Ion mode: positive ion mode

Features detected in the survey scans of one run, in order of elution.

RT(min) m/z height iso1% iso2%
18.35 300.857 3.6e1 - -
18.35 550.663 1.3e1 - -
18.35 694.567 1.1e1 - -
18.37 296.860 2.2e1 - -
18.37 715.540 6.1e0 - -
18.38 379.844 1.8e1 - -
18.38 289.822 1.8e1 - -
18.38 710.539 9.1e0 - -
18.38 593.685 6.1e0 - -
18.38 128.031 6.1e0 - -
18.40 326.852 1.3e1 - -
18.40 294.866 1.2e1 - -
18.40 101.006 8.1e0 - -
18.42 156.969 2.1e1 - -
18.42 502.727 1.0e1 - -
18.42 552.646 9.1e0 - -
18.43 110.976 1.2e1 - -
18.45 330.839 1.2e1 - -
18.47 443.752 1.8e1 - -
18.47 289.882 1.3e1 - -
18.48 386.843 2.5e1 - -
18.48 137.964 2.5e1 - -
18.48 409.755 1.3e1 - -
18.48 367.780 5.2e0 - -
18.50 405.742 2.2e1 - -
18.50 381.841 1.7e1 - -
18.50 187.960 1.7e1 - -
18.50 161.966 1.6e1 - -
18.50 155.971 1.2e1 - -
18.52 257.858 2.3e1 - -
18.52 378.839 1.7e1 - -
18.52 442.756 1.3e1 - -
18.52 714.553 9.8e0 - -
18.52 250.869 9.1e0 - -
18.52 665.550 9.1e0 - -
18.52 470.794 6.5e0 - -
18.52 693.565 6.1e0 - -
18.53 114.965 4.1e1 - -
18.53 103.961 1.2e1 - -
18.55 195.910 1.5e1 - -
